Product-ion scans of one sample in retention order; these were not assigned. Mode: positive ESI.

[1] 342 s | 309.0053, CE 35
| mz | intensity |
| :--- | :--- |
| 202.003 | 1036 |
| 203.055 | 2210 |
| 209.130 | 981 |
| 210.146 | 927 |
| 244.158 | 1051 |
| 245.098 | 8759 |
| 246.190 | 1161 |
| 266.918 | 3276 |
| 280.103 | 1267 |
| 281.022 | 9999 |

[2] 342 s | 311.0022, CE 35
| mz | intensity |
| :--- | :--- |
| 204.949 | 1304 |
| 210.201 | 890 |
| 244.957 | 3291 |
| 245.993 | 788 |
| 247.126 | 5869 |
| 248.109 | 884 |
| 267.913 | 1174 |
| 268.940 | 3532 |
| 281.927 | 922 |
| 282.937 | 9999 |

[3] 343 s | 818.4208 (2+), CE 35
| mz | intensity |
| :--- | :--- |
| 666.054 | 1902 |
| 679.975 | 4589 |
| 736.210 | 3918 |
| 736.885 | 2042 |
| 777.767 | 3769 |
| 786.548 | 9999 |
| 801.073 | 1825 |
| 1065.376 | 1576 |
| 1164.453 | 3847 |
| 1165.546 | 1659 |

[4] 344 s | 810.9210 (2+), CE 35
| mz | intensity |
| :--- | :--- |
| 666.032 | 1831 |
| 679.802 | 4357 |
| 680.493 | 4155 |
| 722.362 | 1474 |
| 736.302 | 9999 |
| 736.948 | 7411 |
| 788.552 | 1913 |
| 1164.529 | 2610 |
| 1165.545 | 1915 |
| 1221.491 | 1260 |

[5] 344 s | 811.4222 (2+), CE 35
| mz | intensity |
| :--- | :--- |
| 666.193 | 1289 |
| 680.246 | 4614 |
| 681.008 | 1410 |
| 722.982 | 1698 |
| 736.363 | 1202 |
| 736.975 | 9999 |
| 788.358 | 1219 |
| 788.999 | 1028 |
| 793.686 | 1332 |
| 1165.455 | 1611 |

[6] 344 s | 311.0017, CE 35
| mz | intensity |
| :--- | :--- |
| 204.028 | 687 |
| 205.086 | 1367 |
| 245.033 | 2795 |
| 246.029 | 904 |
| 247.058 | 5712 |
| 248.143 | 931 |
| 267.955 | 1207 |
| 269.061 | 3586 |
| 282.121 | 1075 |
| 283.007 | 9999 |

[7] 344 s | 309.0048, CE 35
| mz | intensity |
| :--- | :--- |
| 201.967 | 1128 |
| 202.994 | 2163 |
| 209.101 | 946 |
| 244.123 | 1128 |
| 245.066 | 9701 |
| 246.080 | 1833 |
| 265.932 | 1149 |
| 266.978 | 3152 |
| 280.209 | 1500 |
| 281.060 | 9999 |

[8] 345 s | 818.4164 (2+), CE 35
| mz | intensity |
| :--- | :--- |
| 666.006 | 3039 |
| 679.938 | 8163 |
| 736.228 | 7563 |
| 736.895 | 3957 |
| 777.741 | 6415 |
| 778.452 | 2386 |
| 786.320 | 9999 |
| 786.932 | 5322 |
| 1065.435 | 3359 |
| 1164.539 | 5629 |

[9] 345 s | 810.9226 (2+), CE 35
| mz | intensity |
| :--- | :--- |
| 666.053 | 1172 |
| 680.064 | 5571 |
| 722.660 | 1450 |
| 736.535 | 9999 |
| 737.396 | 945 |
| 788.073 | 1969 |
| 793.119 | 790 |
| 1164.463 | 1852 |
| 1165.490 | 1152 |
| 1221.440 | 804 |

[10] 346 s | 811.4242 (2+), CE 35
| mz | intensity |
| :--- | :--- |
| 666.247 | 1055 |
| 680.371 | 5410 |
| 722.993 | 1172 |
| 736.942 | 9999 |
| 788.538 | 2115 |
| 793.692 | 798 |
| 1066.554 | 585 |
| 1164.587 | 760 |
| 1165.525 | 1357 |
| 1222.639 | 671 |

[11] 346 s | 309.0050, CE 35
| mz | intensity |
| :--- | :--- |
| 202.001 | 1332 |
| 203.056 | 2124 |
| 210.149 | 1048 |
| 244.190 | 1133 |
| 245.081 | 9379 |
| 246.151 | 1615 |
| 265.932 | 1180 |
| 266.949 | 3772 |
| 280.097 | 1122 |
| 281.046 | 9999 |

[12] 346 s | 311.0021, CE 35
| mz | intensity |
| :--- | :--- |
| 203.089 | 537 |
| 205.077 | 1389 |
| 245.060 | 2856 |
| 246.095 | 834 |
| 247.036 | 5253 |
| 248.098 | 734 |
| 268.057 | 1090 |
| 269.033 | 3210 |
| 281.994 | 923 |
| 282.994 | 9999 |

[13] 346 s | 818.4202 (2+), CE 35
| mz | intensity |
| :--- | :--- |
| 666.075 | 2602 |
| 679.744 | 4253 |
| 680.362 | 3008 |
| 736.485 | 9999 |
| 777.736 | 4809 |
| 778.369 | 2868 |
| 786.376 | 8852 |
| 786.978 | 4699 |
| 1065.525 | 2956 |
| 1164.485 | 5991 |

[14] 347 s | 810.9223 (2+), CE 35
| mz | intensity |
| :--- | :--- |
| 666.013 | 1121 |
| 679.799 | 2905 |
| 680.460 | 2436 |
| 722.319 | 786 |
| 736.573 | 9999 |
| 737.451 | 922 |
| 788.091 | 1581 |
| 1065.417 | 714 |
| 1164.495 | 1637 |
| 1165.498 | 969 |

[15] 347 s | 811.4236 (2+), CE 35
| mz | intensity |
| :--- | :--- |
| 666.265 | 1472 |
| 680.264 | 5073 |
| 680.971 | 1554 |
| 736.769 | 9999 |
| 737.491 | 3796 |
| 788.516 | 2384 |
| 793.563 | 981 |
| 1164.480 | 1153 |
| 1165.469 | 1683 |
| 1166.480 | 965 |

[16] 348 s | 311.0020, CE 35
| mz | intensity |
| :--- | :--- |
| 202.978 | 762 |
| 205.058 | 1365 |
| 245.046 | 2971 |
| 246.170 | 1230 |
| 247.079 | 5527 |
| 248.096 | 757 |
| 268.024 | 1231 |
| 269.006 | 3091 |
| 281.988 | 930 |
| 282.968 | 9999 |

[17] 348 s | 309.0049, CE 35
| mz | intensity |
| :--- | :--- |
| 202.045 | 1039 |
| 203.079 | 2272 |
| 210.159 | 844 |
| 244.023 | 831 |
| 245.037 | 8695 |
| 246.050 | 1525 |
| 265.963 | 1260 |
| 266.981 | 3327 |
| 280.012 | 936 |
| 280.995 | 9999 |

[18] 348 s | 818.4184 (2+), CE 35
| mz | intensity |
| :--- | :--- |
| 680.001 | 4528 |
| 736.268 | 4091 |
| 736.982 | 3525 |
| 777.775 | 3650 |
| 778.625 | 2272 |
| 786.584 | 9999 |
| 801.069 | 1791 |
| 1065.432 | 1820 |
| 1164.498 | 4167 |
| 1165.527 | 2402 |

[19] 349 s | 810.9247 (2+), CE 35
| mz | intensity |
| :--- | :--- |
| 666.094 | 1310 |
| 679.896 | 2995 |
| 680.508 | 2004 |
| 722.709 | 1485 |
| 736.580 | 9999 |
| 737.452 | 745 |
| 787.776 | 1159 |
| 788.515 | 840 |
| 1164.531 | 1592 |
| 1165.500 | 982 |

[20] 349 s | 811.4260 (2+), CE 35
| mz | intensity |
| :--- | :--- |
| 666.346 | 1204 |
| 680.373 | 4638 |
| 722.779 | 1050 |
| 736.937 | 9999 |
| 788.486 | 1606 |
| 793.988 | 832 |
| 1066.474 | 663 |
| 1164.543 | 631 |
| 1165.571 | 1529 |
| 1222.566 | 707 |

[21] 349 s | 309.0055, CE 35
| mz | intensity |
| :--- | :--- |
| 202.004 | 1374 |
| 203.106 | 2027 |
| 209.076 | 886 |
| 210.156 | 981 |
| 245.036 | 9584 |
| 246.116 | 1417 |
| 266.033 | 1323 |
| 267.054 | 3335 |
| 280.100 | 1258 |
| 281.040 | 9999 |

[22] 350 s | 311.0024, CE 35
| mz | intensity |
| :--- | :--- |
| 203.014 | 853 |
| 204.107 | 840 |
| 205.066 | 1247 |
| 245.080 | 2842 |
| 246.191 | 1405 |
| 247.101 | 5995 |
| 267.950 | 1297 |
| 268.915 | 3960 |
| 282.143 | 1181 |
| 282.977 | 9999 |

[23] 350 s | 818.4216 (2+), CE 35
| mz | intensity |
| :--- | :--- |
| 666.054 | 1705 |
| 680.002 | 5214 |
| 736.559 | 8539 |
| 777.866 | 3454 |
| 778.576 | 1937 |
| 786.600 | 9999 |
| 787.454 | 1548 |
| 801.068 | 1701 |
| 1164.465 | 3940 |
| 1165.480 | 1836 |

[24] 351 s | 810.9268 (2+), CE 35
| mz | intensity |
| :--- | :--- |
| 665.873 | 1258 |
| 679.804 | 2627 |
| 680.504 | 2854 |
| 722.524 | 1194 |
| 736.517 | 9999 |
| 737.342 | 996 |
| 788.069 | 1889 |
| 1065.442 | 912 |
| 1164.456 | 2087 |
| 1165.528 | 914 |

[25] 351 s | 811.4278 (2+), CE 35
| mz | intensity |
| :--- | :--- |
| 666.162 | 1272 |
| 680.241 | 5024 |
| 680.981 | 1781 |
| 722.783 | 1288 |
| 736.770 | 9999 |
| 737.463 | 4116 |
| 788.391 | 2658 |
| 793.674 | 1198 |
| 1164.549 | 901 |
| 1165.563 | 1925 |

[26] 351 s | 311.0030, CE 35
| mz | intensity |
| :--- | :--- |
| 203.961 | 751 |
| 204.993 | 1495 |
| 245.085 | 3244 |
| 246.081 | 1087 |
| 247.073 | 5615 |
| 248.152 | 956 |
| 268.028 | 1531 |
| 268.975 | 3506 |
| 282.136 | 1374 |
| 282.995 | 9999 |

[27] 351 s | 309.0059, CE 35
| mz | intensity |
| :--- | :--- |
| 202.030 | 1349 |
| 202.991 | 2029 |
| 210.063 | 792 |
| 244.076 | 947 |
| 245.027 | 8910 |
| 246.036 | 1514 |
| 265.986 | 1337 |
| 267.046 | 3293 |
| 280.212 | 1433 |
| 281.034 | 9999 |

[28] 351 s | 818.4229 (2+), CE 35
| mz | intensity |
| :--- | :--- |
| 680.059 | 5234 |
| 736.330 | 4028 |
| 736.984 | 1688 |
| 777.955 | 5444 |
| 786.590 | 9999 |
| 801.099 | 1813 |
| 1065.427 | 1920 |
| 1164.468 | 4179 |
| 1165.604 | 1908 |
| 1221.521 | 1753 |

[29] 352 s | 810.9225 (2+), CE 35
| mz | intensity |
| :--- | :--- |
| 666.056 | 2251 |
| 680.018 | 7787 |
| 722.574 | 2141 |
| 736.356 | 9999 |
| 737.031 | 7865 |
| 788.046 | 3337 |
| 793.125 | 1418 |
| 1065.392 | 1266 |
| 1164.520 | 3008 |
| 1165.550 | 1380 |

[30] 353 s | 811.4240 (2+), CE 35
| mz | intensity |
| :--- | :--- |
| 666.130 | 945 |
| 680.261 | 3305 |
| 681.012 | 1229 |
| 722.845 | 1125 |
| 728.061 | 611 |
| 736.909 | 9999 |
| 788.497 | 2009 |
| 793.651 | 724 |
| 1164.598 | 750 |
| 1165.577 | 1260 |

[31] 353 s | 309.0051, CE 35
| mz | intensity |
| :--- | :--- |
| 201.964 | 1042 |
| 203.041 | 2220 |
| 210.178 | 1060 |
| 244.020 | 1040 |
| 245.081 | 8998 |
| 246.166 | 1169 |
| 265.941 | 1282 |
| 266.936 | 3291 |
| 280.129 | 1208 |
| 281.030 | 9999 |

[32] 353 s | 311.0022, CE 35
| mz | intensity |
| :--- | :--- |
| 204.989 | 1269 |
| 210.176 | 747 |
| 245.019 | 2976 |
| 246.220 | 1534 |
| 247.050 | 6205 |
| 248.067 | 825 |
| 267.963 | 1282 |
| 268.924 | 3830 |
| 282.158 | 1355 |
| 282.963 | 9999 |

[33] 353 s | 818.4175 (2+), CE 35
| mz | intensity |
| :--- | :--- |
| 680.036 | 5410 |
| 736.296 | 4475 |
| 736.915 | 2220 |
| 744.499 | 1387 |
| 778.023 | 4577 |
| 786.581 | 9999 |
| 801.170 | 1437 |
| 1065.431 | 1427 |
| 1164.460 | 3879 |
| 1165.516 | 1988 |

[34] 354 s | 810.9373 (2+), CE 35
| mz | intensity |
| :--- | :--- |
| 666.046 | 1826 |
| 680.043 | 7416 |
| 722.596 | 1946 |
| 736.380 | 9999 |
| 736.995 | 6674 |
| 788.075 | 2342 |
| 793.169 | 1167 |
| 1065.402 | 1126 |
| 1164.522 | 2805 |
| 1165.524 | 1409 |

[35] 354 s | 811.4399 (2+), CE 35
| mz | intensity |
| :--- | :--- |
| 666.203 | 1744 |
| 680.266 | 5244 |
| 681.020 | 2095 |
| 722.958 | 2344 |
| 736.774 | 9999 |
| 737.456 | 4257 |
| 788.540 | 3010 |
| 793.938 | 951 |
| 1164.556 | 1095 |
| 1165.496 | 2129 |

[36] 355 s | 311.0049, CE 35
| mz | intensity |
| :--- | :--- |
| 203.083 | 704 |
| 204.067 | 715 |
| 205.095 | 1308 |
| 245.052 | 2785 |
| 246.162 | 1021 |
| 247.043 | 4770 |
| 268.017 | 1100 |
| 268.935 | 3174 |
| 281.985 | 724 |
| 282.993 | 9999 |

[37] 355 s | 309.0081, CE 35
| mz | intensity |
| :--- | :--- |
| 202.034 | 1255 |
| 203.013 | 1974 |
| 210.177 | 823 |
| 244.062 | 974 |
| 245.023 | 9013 |
| 246.135 | 1350 |
| 265.993 | 1449 |
| 266.950 | 3034 |
| 280.021 | 874 |
| 280.980 | 9999 |

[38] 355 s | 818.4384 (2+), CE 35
| mz | intensity |
| :--- | :--- |
| 666.031 | 2023 |
| 680.089 | 6064 |
| 736.441 | 8651 |
| 778.202 | 4877 |
| 786.527 | 9999 |
| 801.238 | 2510 |
| 1065.486 | 1816 |
| 1164.484 | 4904 |
| 1165.502 | 1719 |
| 1221.489 | 1950 |

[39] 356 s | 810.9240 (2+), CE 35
| mz | intensity |
| :--- | :--- |
| 666.008 | 1528 |
| 679.860 | 3466 |
| 680.528 | 2208 |
| 736.548 | 9999 |
| 737.414 | 1178 |
| 787.835 | 1086 |
| 788.546 | 906 |
| 1164.451 | 1645 |
| 1165.552 | 1203 |
| 1221.566 | 796 |

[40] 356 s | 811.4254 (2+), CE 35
| mz | intensity |
| :--- | :--- |
| 666.206 | 1030 |
| 680.228 | 3784 |
| 680.984 | 1222 |
| 723.085 | 749 |
| 736.982 | 9999 |
| 788.317 | 1346 |
| 789.026 | 648 |
| 793.634 | 840 |
| 1165.520 | 1424 |
| 1222.480 | 607 |

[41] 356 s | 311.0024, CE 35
| mz | intensity |
| :--- | :--- |
| 202.965 | 696 |
| 205.049 | 1291 |
| 245.073 | 2929 |
| 246.190 | 1130 |
| 247.059 | 6078 |
| 248.077 | 752 |
| 267.922 | 1062 |
| 268.936 | 3322 |
| 282.167 | 1246 |
| 282.979 | 9999 |

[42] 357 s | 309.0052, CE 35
| mz | intensity |
| :--- | :--- |
| 202.032 | 1155 |
| 203.016 | 1994 |
| 210.163 | 850 |
| 244.051 | 928 |
| 245.042 | 9896 |
| 246.043 | 1372 |
| 265.970 | 1178 |
| 267.049 | 3242 |
| 279.999 | 976 |
| 281.021 | 9999 |

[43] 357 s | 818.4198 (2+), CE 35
| mz | intensity |
| :--- | :--- |
| 666.057 | 1863 |
| 680.020 | 5688 |
| 722.662 | 1256 |
| 736.503 | 6503 |
| 777.969 | 5375 |
| 786.585 | 9999 |
| 801.076 | 1791 |
| 1065.361 | 1814 |
| 1164.450 | 4016 |
| 1165.540 | 1615 |

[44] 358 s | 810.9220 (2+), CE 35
| mz | intensity |
| :--- | :--- |
| 666.011 | 1283 |
| 680.010 | 5043 |
| 722.673 | 1487 |
| 736.522 | 9999 |
| 737.395 | 1093 |
| 787.778 | 1328 |
| 788.484 | 1122 |
| 793.604 | 856 |
| 1065.410 | 887 |
| 1164.464 | 1500 |

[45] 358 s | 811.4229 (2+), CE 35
| mz | intensity |
| :--- | :--- |
| 666.193 | 1372 |
| 680.238 | 4804 |
| 680.933 | 1071 |
| 723.094 | 1582 |
| 736.462 | 2258 |
| 737.084 | 9999 |
| 788.521 | 2079 |
| 793.585 | 970 |
| 1164.561 | 873 |
| 1165.544 | 1462 |

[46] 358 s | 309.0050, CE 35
| mz | intensity |
| :--- | :--- |
| 201.942 | 1188 |
| 203.077 | 2291 |
| 209.158 | 1037 |
| 244.142 | 1167 |
| 245.068 | 8871 |
| 246.118 | 1323 |
| 266.000 | 1910 |
| 266.961 | 3523 |
| 280.172 | 1306 |
| 281.042 | 9999 |

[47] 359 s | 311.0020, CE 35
| mz | intensity |
| :--- | :--- |
| 204.031 | 776 |
| 205.058 | 1214 |
| 210.062 | 694 |
| 245.034 | 2407 |
| 246.150 | 1172 |
| 247.085 | 5771 |
| 267.935 | 1322 |
| 268.905 | 3393 |
| 282.097 | 1150 |
| 283.008 | 9999 |

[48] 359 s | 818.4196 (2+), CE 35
| mz | intensity |
| :--- | :--- |
| 679.783 | 4892 |
| 680.443 | 4853 |
| 736.272 | 5815 |
| 737.081 | 6015 |
| 777.820 | 5703 |
| 778.525 | 3672 |
| 786.360 | 9999 |
| 787.065 | 9643 |
| 1164.507 | 6196 |
| 1165.496 | 3220 |

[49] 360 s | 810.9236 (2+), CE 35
| mz | intensity |
| :--- | :--- |
| 679.818 | 3288 |
| 680.525 | 2486 |
| 722.270 | 735 |
| 723.065 | 757 |
| 736.576 | 9999 |
| 787.766 | 1020 |
| 788.540 | 1350 |
| 793.269 | 1058 |
| 1164.453 | 1744 |
| 1165.544 | 932 |

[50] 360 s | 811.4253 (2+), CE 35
| mz | intensity |
| :--- | :--- |
| 666.225 | 1280 |
| 680.201 | 4365 |
| 680.992 | 1426 |
| 722.809 | 1245 |
| 736.750 | 9999 |
| 737.451 | 2690 |
| 788.449 | 2252 |
| 793.970 | 764 |
| 1164.625 | 967 |
| 1165.564 | 1539 |

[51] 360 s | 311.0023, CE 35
| mz | intensity |
| :--- | :--- |
| 203.999 | 814 |
| 205.054 | 1401 |
| 245.070 | 2861 |
| 246.061 | 931 |
| 247.034 | 6118 |
| 248.033 | 983 |
| 268.010 | 1267 |
| 268.962 | 3501 |
| 282.083 | 1215 |
| 282.991 | 9999 |

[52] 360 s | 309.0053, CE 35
| mz | intensity |
| :--- | :--- |
| 202.029 | 1324 |
| 203.094 | 1819 |
| 209.052 | 890 |
| 244.196 | 1019 |
| 245.060 | 8564 |
| 246.065 | 1463 |
| 265.963 | 1097 |
| 267.022 | 3647 |
| 280.176 | 1252 |
| 281.040 | 9999 |

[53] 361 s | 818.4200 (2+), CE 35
| mz | intensity |
| :--- | :--- |
| 666.000 | 1544 |
| 680.034 | 5761 |
| 722.582 | 1411 |
| 736.500 | 6825 |
| 778.164 | 3730 |
| 786.565 | 9999 |
| 801.132 | 1825 |
| 1065.405 | 1450 |
| 1164.504 | 3791 |
| 1165.572 | 1650 |

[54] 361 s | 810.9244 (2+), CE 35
| mz | intensity |
| :--- | :--- |
| 666.036 | 1154 |
| 679.990 | 5634 |
| 680.915 | 953 |
| 722.801 | 1535 |
| 736.562 | 9999 |
| 737.485 | 1200 |
| 788.053 | 2749 |
| 793.184 | 933 |
| 1164.480 | 2192 |
| 1165.473 | 1000 |

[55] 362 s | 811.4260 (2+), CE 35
| mz | intensity |
| :--- | :--- |
| 666.416 | 1621 |
| 680.287 | 4926 |
| 681.028 | 1208 |
| 722.954 | 1650 |
| 736.779 | 9999 |
| 737.435 | 3049 |
| 788.479 | 2400 |
| 793.644 | 1111 |
| 1164.487 | 864 |
| 1165.426 | 2153 |

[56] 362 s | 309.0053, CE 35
| mz | intensity |
| :--- | :--- |
| 201.948 | 1102 |
| 202.960 | 2069 |
| 210.133 | 941 |
| 244.013 | 1105 |
| 245.037 | 9076 |
| 246.158 | 1730 |
| 265.861 | 1203 |
| 266.959 | 2839 |
| 280.223 | 1549 |
| 281.041 | 9999 |

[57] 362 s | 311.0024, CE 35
| mz | intensity |
| :--- | :--- |
| 203.036 | 757 |
| 205.090 | 1230 |
| 245.036 | 2934 |
| 246.176 | 1064 |
| 247.066 | 5190 |
| 248.088 | 723 |
| 267.967 | 1175 |
| 268.973 | 3669 |
| 282.011 | 964 |
| 282.995 | 9999 |

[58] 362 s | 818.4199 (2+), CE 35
| mz | intensity |
| :--- | :--- |
| 666.002 | 1727 |
| 680.002 | 5576 |
| 722.679 | 2302 |
| 736.530 | 8056 |
| 777.789 | 3996 |
| 778.489 | 1643 |
| 786.578 | 9999 |
| 1065.505 | 1555 |
| 1164.491 | 4338 |
| 1221.557 | 1606 |

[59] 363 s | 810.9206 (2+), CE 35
| mz | intensity |
| :--- | :--- |
| 666.009 | 2126 |
| 679.818 | 4821 |
| 680.439 | 3725 |
| 736.285 | 9999 |
| 736.964 | 7992 |
| 788.136 | 3071 |
| 1065.455 | 1348 |
| 1164.498 | 2497 |
| 1165.550 | 1409 |
| 1221.534 | 1343 |

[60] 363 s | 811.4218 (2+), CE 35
| mz | intensity |
| :--- | :--- |
| 666.233 | 1200 |
| 680.362 | 5541 |
| 722.797 | 1201 |
| 736.457 | 1985 |
| 737.094 | 9999 |
| 788.496 | 2167 |
| 793.600 | 765 |
| 1164.561 | 831 |
| 1165.566 | 1753 |
| 1222.463 | 832 |

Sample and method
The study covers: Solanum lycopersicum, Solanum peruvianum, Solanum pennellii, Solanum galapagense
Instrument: LTQ-FT (Thermo Fisher Scientific)
Run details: tissue: fruit; organism: Solanum lycopersicum; cultivar: Furikoma
Study: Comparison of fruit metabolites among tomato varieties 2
